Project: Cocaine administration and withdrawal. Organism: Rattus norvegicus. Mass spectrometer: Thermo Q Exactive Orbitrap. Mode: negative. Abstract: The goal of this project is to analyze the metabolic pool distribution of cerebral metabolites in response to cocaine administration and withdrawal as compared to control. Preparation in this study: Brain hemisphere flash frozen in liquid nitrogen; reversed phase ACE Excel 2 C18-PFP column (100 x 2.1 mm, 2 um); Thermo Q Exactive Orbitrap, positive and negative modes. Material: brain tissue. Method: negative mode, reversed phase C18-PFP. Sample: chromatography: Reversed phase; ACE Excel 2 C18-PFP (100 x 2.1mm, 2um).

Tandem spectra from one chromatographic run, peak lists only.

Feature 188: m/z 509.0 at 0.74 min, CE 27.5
166.9[100]

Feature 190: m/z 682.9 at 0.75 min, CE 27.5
221.1[5]
280.9[6]
340.9[100]
502.5[4]
503.1[7]
622.9[17]

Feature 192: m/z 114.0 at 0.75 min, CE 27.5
114.1[100]

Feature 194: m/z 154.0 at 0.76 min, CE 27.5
93.0[2]
108.0[1]
109.0[2]
110.0[2]
136.0[22]
137.0[24]
153.9[100]

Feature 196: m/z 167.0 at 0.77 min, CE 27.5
102.0[2]
106.9[8]
124.0[45]
166.9[100]

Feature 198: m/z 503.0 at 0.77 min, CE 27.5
161.0[4]
179.0[13]
221.1[21]
263.0[14]
280.8[33]
425.0[100]
443.1[4]
484.3[6]
485.0[65]

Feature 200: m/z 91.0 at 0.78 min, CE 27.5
59.1[3]
71.0[4]
89.0[2]
90.9[100]

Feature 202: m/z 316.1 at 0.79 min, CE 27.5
154.0[34]
226.0[100]
268.1[12]

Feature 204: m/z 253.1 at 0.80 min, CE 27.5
89.0[24]
91.1[10]
101.0[37]
112.9[28]
119.0[35]
131.0[14]
142.9[40]
150.9[12]
160.9[50]
179.0[100]

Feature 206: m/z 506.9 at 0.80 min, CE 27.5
253.2[100]

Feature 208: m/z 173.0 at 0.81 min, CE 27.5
131.0[100]
155.0[6]
173.1[26]

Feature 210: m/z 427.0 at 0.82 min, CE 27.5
131.0[5]
173.0[100]

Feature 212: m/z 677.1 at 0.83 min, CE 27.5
221.1[4]
280.9[6]
340.9[35]
424.4[5]
425.1[17]
443.1[5]
484.9[5]
503.0[100]

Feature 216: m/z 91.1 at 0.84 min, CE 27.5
59.0[5]
71.0[8]
88.9[4]
90.9[100]

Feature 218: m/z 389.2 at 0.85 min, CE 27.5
164.9[50]
285.1[33]
328.0[17]
372.0[100]

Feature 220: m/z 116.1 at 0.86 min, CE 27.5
116.0[100]

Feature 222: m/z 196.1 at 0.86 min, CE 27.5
110.0[6]
128.9[4]
134.0[32]
152.0[5]
154.0[100]
165.0[8]
177.9[14]

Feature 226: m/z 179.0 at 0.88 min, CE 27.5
135.9[44]
137.0[3]
143.0[3]
151.0[5]
161.0[8]
178.9[100]

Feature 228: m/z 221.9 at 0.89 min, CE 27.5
78.9[73]
142.0[6]
158.0[5]
178.1[6]
180.0[100]
204.0[6]

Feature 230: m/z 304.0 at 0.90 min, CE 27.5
110.0[100]
176.0[5]
193.0[5]
206.0[15]
224.0[41]
225.1[6]

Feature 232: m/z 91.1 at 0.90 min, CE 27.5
59.0[5]
70.9[8]
88.9[4]
90.9[100]

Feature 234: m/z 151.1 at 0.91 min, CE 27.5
108.0[5]
150.9[100]

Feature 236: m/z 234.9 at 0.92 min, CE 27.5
81.0[7]
106.9[68]
123.9[100]
126.9[20]
153.0[10]
171.0[38]
190.0[15]
191.0[8]
235.0[23]

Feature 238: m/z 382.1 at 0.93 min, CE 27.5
114.9[5]
133.9[14]
206.0[100]
207.0[9]
250.0[31]
266.1[14]
364.0[6]

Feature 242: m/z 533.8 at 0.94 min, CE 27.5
382.2[100]

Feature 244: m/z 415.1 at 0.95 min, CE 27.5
131.0[9]
143.0[24]
161.0[23]
179.0[100]
221.0[5]
235.1[12]
253.0[47]
261.9[5]
263.0[6]

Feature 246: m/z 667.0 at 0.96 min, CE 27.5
323.2[13]
340.9[65]
342.0[20]
424.9[15]
503.0[100]
504.0[46]
546.2[8]
588.1[10]
605.0[12]
606.0[15]

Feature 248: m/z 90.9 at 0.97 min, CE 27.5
58.9[5]
71.0[8]
89.0[5]
90.9[100]

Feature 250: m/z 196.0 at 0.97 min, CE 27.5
134.0[8]
135.0[37]
152.0[58]
179.0[100]

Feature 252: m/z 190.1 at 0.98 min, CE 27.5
89.0[7]
146.0[100]
